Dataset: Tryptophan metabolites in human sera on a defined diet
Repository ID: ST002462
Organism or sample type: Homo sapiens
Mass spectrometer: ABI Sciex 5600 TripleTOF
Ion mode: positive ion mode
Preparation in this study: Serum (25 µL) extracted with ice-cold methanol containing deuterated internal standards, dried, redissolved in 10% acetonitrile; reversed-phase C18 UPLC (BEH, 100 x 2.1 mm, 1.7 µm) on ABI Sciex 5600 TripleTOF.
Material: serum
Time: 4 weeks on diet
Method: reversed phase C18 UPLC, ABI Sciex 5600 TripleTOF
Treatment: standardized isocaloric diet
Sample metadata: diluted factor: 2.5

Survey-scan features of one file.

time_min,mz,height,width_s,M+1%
2.80,130.084,9.2e1,30,-
2.80,185.004,9.0e1,16,-
2.80,202.095,7.3e1,30,-
2.80,111.126,6.9e1,32,-
2.80,131.130,6.3e1,21,-
2.80,127.985,5.0e1,18,-
2.84,143.048,2.4e2,11,-
2.84,71.934,1.7e2,28,-
2.84,161.027,1.1e2,39,-
2.84,182.097,4.1e1,23,-
2.84,68.998,3.5e1,34,-
2.88,115.096,4.2e2,9,-
2.88,225.281,4.2e2,11,-
2.88,127.085,2.6e2,14,-
2.88,279.124,2.5e2,18,-
2.88,115.949,2.3e2,9,-
2.88,125.977,2.1e2,11,-
2.88,234.007,1.9e2,16,-
2.88,140.084,1.2e2,11,-
2.88,229.091,1.2e2,11,-
2.88,87.950,1.1e2,16,-
2.88,158.165,9.6e1,16,-
2.88,84.087,9.3e1,16,-
2.92,100.120,1.5e2,9,-
2.95,81.040,6.7e1,37,-
3.07,171.080,3.6e2,7,-
3.07,113.069,1.6e2,14,-
3.07,162.071,6.5e1,18,-
3.07,125.998,4.5e1,18,-
3.11,225.097,4.5e2,23,-
3.11,195.141,4.4e2,16,-
3.11,166.102,1.6e2,18,-
3.11,373.138,1.4e2,18,-
3.11,181.105,1.3e2,14,-
3.11,121.075,1.3e2,18,-
3.11,137.075,1.1e2,25,-
3.11,193.942,1.1e2,9,-
3.11,191.955,8.7e1,46,-
3.11,162.128,6.3e1,18,-
3.15,193.140,7.7e1,28,-
3.18,185.100,4.8e2,23,-
3.18,126.975,3.6e2,18,-
3.18,369.392,2.3e2,14,-
3.18,194.137,2.2e2,12,-
3.18,158.097,2.0e2,18,-
3.18,201.973,1.5e2,18,-
3.18,234.004,1.5e2,11,-
3.18,297.291,1.5e2,14,-
3.18,153.105,1.5e2,11,-
3.18,355.151,1.5e2,21,-
3.18,112.085,1.3e2,11,-
3.18,383.340,1.2e2,11,-
3.18,213.145,1.2e2,16,-
3.18,100.940,1.2e2,23,-
3.18,235.192,1.1e2,37,-
3.18,199.192,8.7e1,23,-
3.18,111.974,6.1e1,9,-
3.18,182.979,4.4e1,23,-
3.18,79.059,3.7e1,28,-
3.22,109.074,1.6e2,18,-
3.22,212.997,1.1e2,57,-
3.22,270.916,1.1e2,14,-
3.22,302.044,1.0e2,18,-
3.22,158.168,9.7e1,14,-
3.22,372.145,7.5e1,32,-
3.22,138.992,7.4e1,18,-
3.22,180.081,4.7e1,21,-
3.22,141.995,4.0e1,23,-
3.30,167.086,2.4e2,23,-
3.30,275.919,1.2e2,25,-
3.30,215.994,6.2e1,25,-
3.30,133.040,5.1e1,32,-
3.30,135.129,4.3e1,18,-
3.30,185.209,4.3e1,16,-
3.30,114.067,4.1e1,18,-
3.30,105.078,3.7e1,41,-
3.34,97.072,8.0e1,14,-
3.34,82.020,5.9e1,30,-
3.34,70.069,5.4e1,32,-
3.38,157.099,3.3e2,9,-
3.38,197.099,1.5e2,11,-
3.38,80.029,3.5e1,55,-
3.45,158.132,5.8e2,16,-
3.45,169.113,1.6e2,21,-
3.45,142.100,1.2e2,18,-
3.45,234.116,1.0e2,16,-
3.45,171.096,1.0e2,34,-
3.45,101.067,1.0e2,14,-
3.45,83.055,8.2e1,28,-
3.45,202.129,7.0e1,18,-
3.45,81.023,4.9e1,28,-
3.45,88.082,4.0e1,37,-
3.49,140.106,5.4e2,14,-
3.49,177.968,4.9e2,11,-
3.49,220.136,4.8e2,14,-
3.49,130.061,4.0e2,11,-
3.49,114.101,4.0e2,12,-
3.49,268.992,3.5e2,18,-
3.49,225.283,3.2e2,14,-
3.49,128.080,2.9e2,14,-
3.49,111.090,2.5e2,11,-
3.49,136.934,2.4e2,14,-
3.49,110.069,2.2e2,37,-
3.49,341.133,2.2e2,41,-
3.49,145.969,2.1e2,11,-
3.49,258.129,2.1e2,14,-
3.49,161.987,1.9e2,9,-
3.49,155.122,1.9e2,9,-
3.49,101.973,1.8e2,30,-
3.49,142.980,1.7e2,14,-
3.49,351.343,1.6e2,23,-
3.49,143.095,1.5e2,28,-
3.49,188.146,1.5e2,14,-
3.49,129.066,1.5e2,32,-
3.49,281.080,1.4e2,14,-
3.49,109.110,1.3e2,25,-
3.49,113.045,1.2e2,51,-
3.49,172.010,1.1e2,14,-
3.49,132.078,9.9e1,39,-
3.49,169.102,8.4e1,28,-
3.49,196.933,7.5e1,18,-
3.49,131.941,7.4e1,23,-
3.49,125.974,4.8e1,37,-
3.53,61.043,3.8e2,37,-
3.53,115.085,1.4e2,21,-
3.53,74.065,7.1e1,46,-
3.53,253.207,6.1e1,21,-
3.53,165.107,4.6e1,11,-
3.57,118.949,2.4e2,18,-
3.61,69.998,8.9e1,48,-
3.61,79.005,4.6e1,25,-
3.64,157.100,3.0e2,14,-
3.64,157.981,2.8e2,25,-
3.64,190.952,2.6e2,30,-
3.64,279.123,2.5e2,14,-
3.64,172.115,2.5e2,11,-
3.64,121.039,1.7e2,14,-
3.64,140.084,1.6e2,14,-
3.64,139.123,1.4e2,23,-
3.64,147.126,1.4e2,21,-
3.64,107.058,1.4e2,25,-
3.64,144.079,1.4e2,25,-
3.64,122.070,1.2e2,14,-
3.64,271.293,1.2e2,9,-
3.64,103.965,1.2e2,14,-
3.64,257.277,1.2e2,16,-
3.64,104.079,1.2e2,46,-
3.64,119.098,9.6e1,76,-
3.64,155.194,9.4e1,30,-
3.64,131.129,8.6e1,16,-
3.64,127.160,8.5e1,18,-
3.64,172.993,8.5e1,46,-
3.64,169.108,7.4e1,16,-
3.64,133.942,5.8e1,21,-
3.68,100.083,2.7e2,9,-
3.68,168.082,8.2e1,16,-
3.68,84.003,8.1e1,37,-
3.68,70.996,3.6e1,37,-
3.68,144.995,3.6e1,16,-
3.68,162.013,3.2e1,14,-
3.72,261.160,3.7e2,18,-
3.72,129.080,3.3e2,28,-
3.72,166.102,2.8e2,7,-
3.72,194.136,2.4e2,16,-
3.72,313.178,2.0e2,30,-
3.72,183.124,1.7e2,7,-
3.72,275.920,1.6e2,14,-
3.72,200.094,1.6e2,14,-
3.72,153.069,1.6e2,12,-
3.72,152.087,1.3e2,14,-
3.72,355.149,1.3e2,14,-
3.72,215.994,1.3e2,14,-
3.72,179.087,1.1e2,14,-
3.72,158.017,1.1e2,14,-
3.72,227.962,1.0e2,14,-
3.72,154.102,9.8e1,46,-
3.72,191.955,9.3e1,18,-
3.72,124.098,9.2e1,28,-
3.72,108.970,8.2e1,21,-
3.72,202.972,7.5e1,12,-
3.72,141.176,7.1e1,16,-
3.72,216.145,6.6e1,23,-
3.72,175.128,6.2e1,28,-
3.72,185.004,5.6e1,23,-
3.76,127.051,2.4e2,37,-
3.76,132.114,1.8e2,14,-
3.76,150.070,6.7e1,14,-
3.76,198.134,6.4e1,23,-
3.76,225.982,5.5e1,23,-
3.76,102.962,4.1e1,18,-
3.76,174.168,3.4e1,18,-
3.80,126.980,2.6e2,14,-
3.80,177.108,2.5e2,9,-
3.80,155.096,2.0e2,14,-
3.80,164.087,1.9e2,14,-
3.80,94.973,1.9e2,30,-
3.80,197.144,1.7e2,21,-
3.80,465.498,1.5e2,18,-
3.80,197.102,1.5e2,14,-
3.80,99.052,1.4e2,16,-
